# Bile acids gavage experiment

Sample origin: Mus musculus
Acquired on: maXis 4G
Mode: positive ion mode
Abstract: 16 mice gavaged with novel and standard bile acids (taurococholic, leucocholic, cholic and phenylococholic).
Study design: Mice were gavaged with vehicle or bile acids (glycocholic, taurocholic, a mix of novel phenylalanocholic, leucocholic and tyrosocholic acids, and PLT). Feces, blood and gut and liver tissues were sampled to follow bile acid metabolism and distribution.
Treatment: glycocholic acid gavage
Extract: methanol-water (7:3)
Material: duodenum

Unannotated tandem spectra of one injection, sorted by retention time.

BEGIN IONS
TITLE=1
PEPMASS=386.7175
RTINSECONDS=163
361.215 57
272.126 21
262.151 27
245.122 25
229.155 25
219.135 23
215.138 24
211.146 50
201.124 65
195.078 30
189.089 24
187.108 23
183.152 39
175.120 51
174.091 29
173.130 35
171.114 44
157.066 21
156.079 70
147.113 21
144.067 19
143.121 100
136.078 21
130.064 22
129.105 63
120.083 42
110.074 47
86.099 27
END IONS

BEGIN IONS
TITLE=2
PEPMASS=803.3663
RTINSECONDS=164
803.370 100
801.440 11
800.406 10
799.421 6
786.351 8
785.361 6
690.288 6
633.272 8
622.306 13
587.265 6
493.257 24
465.257 6
423.212 7
422.209 23
387.160 11
366.195 6
365.189 21
337.199 23
315.159 8
304.130 6
244.124 12
242.150 6
230.112 7
229.157 11
226.120 6
130.107 7
129.107 8
110.074 8
END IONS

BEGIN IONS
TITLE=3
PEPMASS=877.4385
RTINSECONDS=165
877.450 100
875.452 18
875.406 19
874.421 7
731.321 20
708.332 9
707.342 17
703.299 7
663.307 26
640.225 7
630.266 13
559.233 9
531.279 7
505.232 8
493.187 8
488.201 13
446.240 7
426.227 9
374.175 7
352.195 11
331.166 7
301.144 8
244.133 8
217.116 7
215.141 12
200.099 8
187.109 7
147.079 9
END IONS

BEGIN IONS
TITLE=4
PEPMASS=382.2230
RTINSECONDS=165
368.229 4
310.211 7
281.158 4
269.161 32
251.152 7
223.153 4
198.132 4
197.129 50
189.090 7
187.123 5
186.125 45
183.150 4
170.142 4
169.136 32
169.098 7
157.081 9
156.078 100
153.066 4
136.080 4
130.110 4
129.105 83
120.085 9
114.060 7
110.075 46
102.059 4
86.103 9
84.086 12
84.051 4
END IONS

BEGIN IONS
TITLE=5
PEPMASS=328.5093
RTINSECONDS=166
251.145 21
237.130 45
229.155 53
223.154 23
220.108 42
218.150 20
215.136 24
213.126 17
201.121 25
199.110 17
187.146 35
187.110 22
175.120 37
171.116 16
166.063 30
156.078 27
155.120 20
147.117 16
138.131 17
138.069 16
136.078 40
129.105 100
120.085 19
116.074 19
110.076 78
102.058 18
86.101 52
84.086 37
END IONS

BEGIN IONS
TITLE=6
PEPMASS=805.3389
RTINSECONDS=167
805.340 100
803.371 11
802.441 6
716.299 7
588.288 6
585.255 9
473.223 6
433.173 49
415.165 9
384.195 6
374.172 13
373.173 14
365.187 7
359.159 7
356.172 9
355.164 15
344.124 11
337.199 6
285.140 7
258.107 7
245.121 7
244.129 29
226.121 15
221.096 7
217.120 15
213.087 16
187.110 7
129.106 62
END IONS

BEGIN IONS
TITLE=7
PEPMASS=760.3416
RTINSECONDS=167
760.343 100
758.416 19
758.373 16
757.893 5
757.378 12
686.816 5
669.323 5
607.292 6
569.279 5
568.268 7
478.245 11
455.228 10
454.226 19
378.202 8
377.197 15
357.174 5
343.200 7
326.168 28
298.172 6
249.107 26
245.129 5
242.149 6
215.140 6
213.087 25
185.091 8
171.112 5
129.105 9
86.104 6
END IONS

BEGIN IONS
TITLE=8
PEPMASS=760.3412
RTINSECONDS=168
760.343 100
758.414 34
758.372 37
758.285 8
757.394 22
756.348 7
751.832 7
742.338 10
568.276 8
554.293 7
498.248 8
489.252 6
478.248 7
454.234 15
426.223 7
377.202 18
343.197 8
326.168 9
284.129 6
251.119 7
249.107 33
244.129 12
230.149 7
213.089 12
187.108 9
185.096 9
148.066 6
129.106 11
END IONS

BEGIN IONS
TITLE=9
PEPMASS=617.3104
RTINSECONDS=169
617.311 69
359.125 32
358.176 24
358.120 87
357.180 31
260.197 50
258.142 29
245.076 100
244.133 27
244.091 31
243.131 68
243.096 39
241.090 26
229.149 26
227.105 28
215.139 47
209.095 26
203.101 29
201.122 63
199.111 24
197.128 26
187.107 42
185.092 36
156.079 26
147.116 26
147.080 43
129.104 90
102.059 28
END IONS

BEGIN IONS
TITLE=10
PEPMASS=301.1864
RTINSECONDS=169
266.186 28
251.102 17
204.133 44
200.140 21
196.145 17
187.110 13
186.127 19
183.114 16
175.120 34
173.134 14
166.088 15
158.096 13
157.135 62
156.078 27
155.119 24
147.114 42
143.121 49
141.104 37
138.095 13
130.089 59
129.106 98
120.084 27
116.074 34
112.092 13
110.075 83
86.102 100
84.087 98
84.049 15
END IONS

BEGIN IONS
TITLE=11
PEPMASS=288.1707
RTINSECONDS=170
232.140 30
216.116 7
215.114 18
213.093 12
201.123 6
197.130 7
197.107 5
195.086 5
190.118 5
185.132 5
185.099 5
175.119 45
173.094 6
172.105 7
169.138 20
167.120 7
158.094 26
156.079 25
143.121 12
136.080 9
129.105 34
120.084 100
116.074 19
112.090 7
110.074 30
103.059 9
86.102 10
84.085 11
END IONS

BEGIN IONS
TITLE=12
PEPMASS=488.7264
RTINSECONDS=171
459.239 5
458.232 23
424.696 4
347.169 8
344.209 6
343.207 39
319.176 8
288.084 4
277.136 7
276.133 39
272.170 19
255.144 22
254.153 4
247.128 8
243.133 10
231.111 7
229.155 6
229.118 6
219.113 10
215.138 18
205.098 12
191.119 16
177.104 18
175.120 8
129.105 5
129.068 6
121.087 7
120.084 100
END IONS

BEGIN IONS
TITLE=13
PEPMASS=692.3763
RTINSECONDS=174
690.441 5
690.356 22
689.421 16
689.355 21
688.422 4
480.264 6
479.258 12
433.183 4
432.180 12
431.176 41
415.172 4
414.166 27
413.164 100
408.219 6
387.149 4
361.140 7
360.139 39
343.132 13
342.128 82
332.149 13
316.115 9
259.094 14
241.080 16
240.135 33
213.090 10
204.087 4
187.108 5
169.101 8
END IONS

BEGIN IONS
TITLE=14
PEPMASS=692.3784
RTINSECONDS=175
690.348 31
689.424 9
689.359 22
479.261 14
432.180 19
431.175 55
428.216 7
414.168 31
413.165 100
387.152 8
376.187 16
374.158 9
361.140 9
360.138 37
343.130 10
342.129 75
332.146 7
316.112 12
314.139 7
259.093 14
258.109 7
244.130 9
241.082 16
240.134 23
213.088 11
187.108 14
171.111 7
169.097 15
END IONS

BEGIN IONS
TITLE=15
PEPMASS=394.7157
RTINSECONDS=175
249.121 23
229.127 12
227.103 22
213.122 9
213.087 9
201.126 14
199.179 13
199.109 10
185.093 10
183.154 10
175.120 24
173.130 100
157.136 10
156.080 20
147.117 12
143.123 9
141.104 9
136.077 20
130.090 11
129.105 32
121.090 12
120.084 93
116.074 25
112.093 10
110.074 16
102.059 17
86.101 15
84.087 11
END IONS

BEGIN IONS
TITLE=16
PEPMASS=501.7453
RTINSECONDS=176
499.285 10
416.258 10
285.154 8
260.160 11
246.081 14
245.077 100
244.166 12
243.132 9
242.150 11
232.132 10
229.156 10
218.115 9
217.083 57
215.141 22
203.103 10
201.125 22
201.089 10
200.105 12
199.070 9
197.131 11
187.107 13
181.060 9
175.121 11
173.130 15
171.115 11
169.101 9
136.080 9
129.106 21
END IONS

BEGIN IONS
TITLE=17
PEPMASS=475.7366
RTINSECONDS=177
364.170 42
344.146 46
260.159 34
247.114 40
246.144 51
245.113 26
244.163 29
243.131 32
230.078 30
229.152 30
229.117 100
227.114 47
215.140 44
209.101 28
201.125 64
200.138 31
187.146 70
187.109 43
185.166 26
173.131 28
159.078 79
156.077 68
147.114 31
143.123 25
131.085 69
129.106 51
110.075 56
86.102 58
END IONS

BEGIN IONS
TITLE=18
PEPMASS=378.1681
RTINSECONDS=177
341.224 18
255.143 21
254.148 20
235.114 29
227.116 18
213.091 21
201.127 41
199.101 20
183.149 16
183.114 28
181.108 18
175.089 19
169.100 17
167.087 25
156.079 22
155.117 24
147.117 17
136.078 30
130.069 18
129.105 85
120.084 31
110.076 100
104.059 21
103.061 17
102.058 16
86.101 74
84.088 29
84.051 22
END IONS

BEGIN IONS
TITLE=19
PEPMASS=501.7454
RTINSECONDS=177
499.291 29
286.175 43
286.137 61
260.160 66
245.076 62
244.129 69
243.131 48
242.151 51
229.154 55
229.120 29
228.135 28
225.124 29
217.081 65
215.139 100
203.106 31
201.124 77
199.107 26
187.106 35
187.070 26
185.130 44
173.131 58
171.115 39
155.083 28
147.078 51
129.105 72
120.084 31
110.075 35
86.102 52
END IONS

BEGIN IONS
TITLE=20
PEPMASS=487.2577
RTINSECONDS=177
303.100 56
300.153 46
272.123 100
257.124 41
244.129 44
243.132 69
242.151 54
231.099 40
229.156 44
229.119 97
227.104 42
215.141 51
203.101 35
201.125 44
201.087 37
199.108 37
197.128 43
187.108 44
183.150 31
174.059 32
171.114 64
147.077 33
146.066 48
143.121 41
129.105 75
120.083 43
104.056 31
102.059 36
END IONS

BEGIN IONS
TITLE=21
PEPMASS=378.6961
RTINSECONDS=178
312.155 6
272.172 6
270.161 5
269.161 25
255.143 7
251.151 9
247.108 5
235.118 5
229.118 7
217.082 16
211.142 5
201.124 30
200.139 6
189.090 11
185.095 8
183.115 16
173.130 33
159.079 7
157.080 6
156.079 100
155.083 4
143.121 4
136.079 6
131.084 8
129.103 11
120.084 7
110.074 32
86.102 17
END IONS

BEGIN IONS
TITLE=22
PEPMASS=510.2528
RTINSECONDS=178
447.220 26
373.176 21
345.173 50
327.165 33
267.104 20
260.087 100
258.142 36
244.088 19
240.131 22
231.098 29
229.117 23
215.139 32
203.067 79
201.122 24
199.111 20
187.144 47
187.110 28
183.150 24
175.121 20
175.072 41
173.129 19
171.114 24
157.062 41
143.121 41
136.081 18
129.106 53
120.084 28
110.074 20
END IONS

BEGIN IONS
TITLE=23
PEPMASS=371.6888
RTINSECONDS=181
316.148 8
298.139 9
270.104 4
269.160 23
251.152 7
229.154 4
223.156 5
203.067 4
201.124 9
185.168 4
185.130 6
183.115 4
175.072 5
173.130 16
169.136 3
159.079 12
157.135 14
157.099 7
157.079 7
156.078 100
143.121 4
131.084 53
130.090 4
129.106 19
120.087 5
116.075 6
110.075 56
86.102 22
END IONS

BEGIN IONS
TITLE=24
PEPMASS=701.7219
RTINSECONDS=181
701.730 7
699.374 17
585.291 6
479.260 13
459.232 8
458.230 17
456.248 7
432.179 12
431.172 42
415.175 8
414.165 28
413.163 100
361.148 8
360.139 48
344.177 6
343.134 13
342.128 80
316.110 6
311.176 7
259.096 8
244.096 6
241.079 16
240.134 20
229.158 7
215.133 10
213.090 7
203.105 9
116.075 7
END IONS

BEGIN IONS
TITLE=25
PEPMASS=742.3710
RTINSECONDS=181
742.370 100
724.353 6
667.346 7
587.305 9
559.254 17
558.250 66
541.234 6
483.217 19
475.217 7
474.217 20
471.223 16
456.211 16
455.221 8
438.198 8
384.188 14
384.153 13
367.118 9
316.149 13
272.160 17
270.107 10
269.160 38
251.146 6
240.137 8
201.126 7
159.081 6
156.079 94
129.106 9
110.075 10
END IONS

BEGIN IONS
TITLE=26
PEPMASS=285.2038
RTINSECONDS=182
255.149 4
245.168 25
244.165 100
227.141 6
226.153 20
209.132 4
199.182 14
185.165 17
183.149 10
181.134 4
175.120 14
169.135 5
159.094 7
157.109 4
156.081 7
148.120 10
147.114 68
131.093 7
130.089 47
129.106 32
120.086 11
116.076 10
115.094 5
110.071 8
101.109 4
99.096 4
86.102 44
84.086 20
END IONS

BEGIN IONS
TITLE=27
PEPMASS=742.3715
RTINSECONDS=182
742.370 100
587.300 11
569.292 9
559.256 15
558.252 40
532.206 18
483.220 20
474.216 26
471.215 11
456.203 26
384.190 20
384.151 9
341.180 10
316.153 14
272.161 16
270.109 9
269.160 43
244.092 10
230.115 9
229.154 9
215.141 8
201.126 11
187.110 11
159.079 15
157.080 9
156.080 75
110.075 29
86.103 10
END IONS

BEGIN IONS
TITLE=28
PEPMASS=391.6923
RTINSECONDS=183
383.204 21
366.176 33
349.152 22
296.122 28
279.139 12
269.159 39
253.048 15
252.111 33
251.146 15
244.166 13
235.082 39
230.076 12
228.063 25
224.116 18
215.140 14
207.088 15
188.074 20
185.164 13
185.056 20
184.073 18
183.150 14
156.079 29
136.078 17
132.106 13
129.104 27
120.083 23
110.076 100
86.102 23
END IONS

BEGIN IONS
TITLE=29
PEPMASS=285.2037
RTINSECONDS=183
245.167 12
244.167 100
242.202 7
227.154 10
226.153 25
209.129 11
199.183 8
195.085 11
193.139 7
187.141 8
186.111 9
185.166 19
183.149 13
181.135 9
175.120 13
171.113 8
157.127 8
156.080 9
148.118 8
147.116 58
146.122 7
130.088 32
129.105 32
120.087 15
116.078 8
110.075 29
86.102 36
84.086 15
END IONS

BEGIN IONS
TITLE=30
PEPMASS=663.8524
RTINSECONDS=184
663.856 23
662.328 26
661.343 30
660.313 17
516.223 13
500.234 13
486.295 21
479.204 21
442.226 15
403.154 16
374.225 19
373.218 100
373.150 12
372.193 16
371.191 33
343.160 15
272.172 53
253.126 33
244.126 14
243.150 13
242.150 77
230.114 13
225.126 16
215.138 14
214.152 14
175.118 13
173.127 13
131.121 28
END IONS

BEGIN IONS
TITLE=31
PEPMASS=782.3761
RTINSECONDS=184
782.378 100
780.364 19
765.349 13
651.279 13
558.242 10
528.312 10
474.218 9
400.182 10
387.187 9
383.211 20
359.185 9
349.149 10
343.166 10
320.153 9
318.162 11
269.160 29
263.139 10
244.133 12
232.100 10
230.116 16
230.079 11
217.123 10
201.123 14
199.105 9
187.110 12
156.082 13
136.067 15
129.104 10
END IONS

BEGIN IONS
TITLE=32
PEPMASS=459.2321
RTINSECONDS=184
245.114 95
244.130 32
243.135 39
242.148 27
235.120 39
231.097 60
230.112 37
229.155 43
228.132 47
226.118 27
215.137 48
212.104 32
207.122 26
203.103 33
201.126 47
200.142 100
199.108 26
197.126 34
187.113 28
185.163 51
173.131 36
171.112 35
166.064 33
156.080 27
136.078 32
129.106 54
110.075 47
86.101 54
END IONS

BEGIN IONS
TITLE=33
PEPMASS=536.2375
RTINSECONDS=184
359.191 12
274.103 39
263.139 13
256.092 79
217.082 22
215.138 25
213.124 15
212.140 13
203.103 15
201.124 90
199.071 19
187.110 21
184.110 24
183.114 12
175.119 13
173.130 14
159.079 15
157.100 13
150.060 20
141.105 15
141.068 100
136.080 42
130.056 14
129.105 34
127.089 14
120.085 23
110.075 28
86.101 34
END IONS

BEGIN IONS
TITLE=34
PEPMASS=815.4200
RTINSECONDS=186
815.424 100
799.402 18
798.397 27
726.378 50
709.348 24
656.345 20
655.341 24
638.313 38
610.322 19
542.299 25
541.297 51
471.266 34
470.261 81
459.259 20
443.274 19
443.237 18
442.235 42
428.211 38
424.248 19
399.222 21
383.190 17
371.193 65
370.211 18
357.176 90
346.171 25
286.138 42
257.124 25
244.129 48
END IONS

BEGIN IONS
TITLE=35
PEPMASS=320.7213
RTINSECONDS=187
245.166 12
244.165 100
227.169 5
227.137 4
226.156 19
225.171 4
213.166 8
211.143 5
199.181 11
185.166 15
177.099 3
171.114 9
161.077 4
157.099 3
147.115 42
143.119 32
132.085 3
130.089 15
130.065 4
129.105 15
127.091 3
121.089 3
120.084 28
116.074 4
113.075 6
110.075 8
86.101 10
84.087 8
END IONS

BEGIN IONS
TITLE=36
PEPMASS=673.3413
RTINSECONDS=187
357.216 19
357.178 13
344.153 18
343.165 18
328.185 23
286.165 13
284.126 19
258.109 17
245.112 19
244.129 16
243.134 26
240.134 14
230.111 13
229.122 26
227.102 28
217.120 100
215.139 23
215.102 25
213.090 21
203.106 14
201.126 18
199.108 18
197.126 13
187.106 19
129.106 13
110.076 17
102.060 16
86.103 16
END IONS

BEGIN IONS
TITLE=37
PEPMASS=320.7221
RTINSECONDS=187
245.169 16
244.166 100
227.147 3
226.157 20
213.161 5
211.146 2
209.131 3
199.181 13
186.171 2
185.167 12
183.150 3
181.137 2
177.103 2
171.116 5
148.118 4
147.115 52
144.123 4
143.120 51
131.092 2
130.090 24
129.106 26
127.089 2
120.083 6
116.075 3
110.074 4
101.111 2
86.102 16
84.086 12
END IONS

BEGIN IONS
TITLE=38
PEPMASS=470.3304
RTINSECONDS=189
258.148 33
244.165 80
239.085 24
229.153 32
227.108 30
226.160 25
215.137 24
213.130 26
203.103 23
200.139 26
199.182 31
199.088 24
185.167 25
185.059 28
183.153 28
169.077 25
159.093 26
156.078 24
155.085 29
147.116 27
143.125 27
130.091 23
130.068 62
129.106 100
120.084 39
110.076 38
104.057 24
86.102 55
END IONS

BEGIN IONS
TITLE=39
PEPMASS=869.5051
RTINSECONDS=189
869.509 100
866.404 2
666.397 2
658.361 15
657.356 32
641.335 3
640.333 6
639.348 3
490.194 3
471.229 2
470.216 2
455.214 3
454.224 4
432.258 2
431.262 9
414.240 3
377.143 6
340.186 4
319.174 2
318.175 8
312.189 2
229.158 2
228.107 3
227.100 5
215.142 3
204.086 3
187.111 2
116.075 2
END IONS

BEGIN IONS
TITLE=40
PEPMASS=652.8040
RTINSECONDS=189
652.808 32
650.838 15
650.335 22
540.277 16
484.276 13
438.232 16
342.181 52
315.176 15
314.172 100
296.159 19
272.160 14
261.160 18
244.126 19
242.150 15
229.150 21
229.115 13
229.091 39
226.116 23
215.137 17
203.106 20
201.124 17
199.111 34
187.107 16
185.129 27
157.137 18
147.117 24
129.104 59
84.052 14
END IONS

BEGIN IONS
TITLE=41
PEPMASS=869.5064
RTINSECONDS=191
869.510 100
867.381 6
866.429 6
852.485 5
658.350 12
657.359 44
640.369 5
640.326 10
522.255 5
470.223 5
455.243 6
454.225 6
431.261 7
414.214 6
409.238 5
377.146 12
340.184 9
319.174 6
318.176 9
244.131 12
243.135 5
230.115 6
229.155 13
228.137 7
217.121 10
215.137 7
201.120 6
187.110 8
END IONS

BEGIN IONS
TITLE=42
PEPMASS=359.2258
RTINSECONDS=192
302.150 20
272.172 22
263.139 19
229.156 38
229.130 17
217.136 17
201.124 27
197.129 16
189.123 47
188.072 27
185.167 17
183.151 26
183.115 33
170.063 17
159.093 17
158.091 17
143.120 100
136.079 24
132.104 26
130.089 22
129.105 66
127.089 48
120.084 80
116.078 27
110.075 23
102.058 17
86.102 59
84.087 21
END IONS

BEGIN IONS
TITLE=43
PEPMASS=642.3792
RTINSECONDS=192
640.433 18
371.224 13
342.166 14
311.165 12
285.154 10
284.197 48
272.158 100
254.150 31
245.114 19
245.076 10
244.167 63
244.093 12
240.134 10
227.104 12
226.155 13
214.119 33
213.161 11
199.181 10
199.108 10
197.129 17
186.088 12
183.148 12
171.116 46
169.135 23
169.099 10
156.080 12
143.120 18
129.105 19
END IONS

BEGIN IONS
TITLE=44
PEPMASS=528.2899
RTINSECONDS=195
470.298 12
413.237 14
358.195 17
300.153 11
298.210 22
280.166 26
260.160 45
244.130 44
243.134 20
233.149 11
230.114 14
229.155 100
227.103 17
217.120 21
215.141 31
213.163 14
212.103 27
201.125 10
199.146 18
187.110 12
185.167 13
183.149 11
171.117 12
156.079 12
147.079 98
130.053 43
129.105 30
86.102 21
END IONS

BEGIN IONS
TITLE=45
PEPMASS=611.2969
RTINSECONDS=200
611.298 6
609.293 4
459.201 5
424.254 10
257.122 6
253.129 4
245.132 15
244.129 100
243.138 5
230.115 4
229.151 5
228.131 7
227.106 7
216.094 4
215.137 4
202.083 7
201.125 13
199.108 4
187.147 4
187.111 8
186.089 6
173.129 7
173.097 5
155.080 7
147.113 7
147.078 6
129.105 5
86.101 4
END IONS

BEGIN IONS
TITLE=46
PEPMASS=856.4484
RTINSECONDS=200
856.454 100
854.453 10
630.317 15
629.306 26
628.303 99
612.295 9
611.289 30
610.290 35
600.301 17
584.327 10
528.258 11
517.276 21
500.246 25
443.226 28
425.214 9
415.234 12
414.227 12
413.205 11
387.171 10
357.210 19
356.191 12
341.189 10
339.207 12
330.140 12
244.130 12
229.156 43
217.116 9
215.135 10
END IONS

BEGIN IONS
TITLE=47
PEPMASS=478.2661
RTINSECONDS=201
398.238 35
330.201 11
328.186 23
301.181 11
284.179 14
283.176 72
247.073 16
244.166 12
231.097 11
216.095 11
213.159 25
211.143 12
201.123 11
199.112 12
197.129 17
187.109 30
186.126 35
185.166 100
169.098 10
156.079 11
155.085 13
136.077 11
130.090 11
129.105 49
120.086 21
116.074 18
86.102 22
84.086 14
END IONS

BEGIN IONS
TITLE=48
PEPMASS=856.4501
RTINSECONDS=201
856.453 100
725.346 10
668.374 15
629.314 27
628.300 86
611.288 30
610.294 46
517.266 27
500.250 18
482.233 14
443.232 25
415.226 23
414.237 17
398.202 14
330.150 14
315.164 13
299.167 11
285.159 14
229.154 48
229.114 12
228.133 26
215.138 16
213.128 12
200.139 19
175.123 16
155.114 10
129.105 16
86.102 13
END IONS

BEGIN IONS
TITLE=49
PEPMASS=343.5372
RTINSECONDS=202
272.171 7
255.148 12
245.183 4
233.152 10
230.156 19
229.155 100
229.119 4
211.139 6
201.125 6
199.182 5
197.107 5
187.144 11
185.166 8
185.096 4
183.153 13
175.119 6
173.130 21
172.113 4
159.092 4
157.102 5
143.120 5
132.104 5
129.104 8
120.085 30
110.075 5
103.059 7
86.102 18
84.084 4
END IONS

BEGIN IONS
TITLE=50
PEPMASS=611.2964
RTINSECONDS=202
609.321 15
456.725 11
314.175 16
278.119 13
270.147 11
258.142 11
245.133 13
244.164 11
244.129 100
244.093 14
243.134 30
230.117 15
230.085 11
227.104 21
215.139 42
211.145 20
203.105 11
201.125 24
200.138 13
187.146 13
187.109 19
186.089 20
173.134 22
147.081 14
136.080 25
133.062 18
129.105 19
86.103 13
END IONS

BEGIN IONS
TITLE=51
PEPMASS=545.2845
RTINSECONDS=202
466.247 53
414.193 27
391.197 39
318.166 35
315.166 26
286.142 26
272.161 57
244.128 37
243.134 29
229.151 50
229.120 37
227.173 48
217.084 26
215.138 100
201.123 55
199.182 61
197.130 32
187.110 30
185.132 52
185.094 65
173.130 25
159.079 28
131.083 30
129.107 72
120.084 36
116.075 29
104.059 26
86.100 48
END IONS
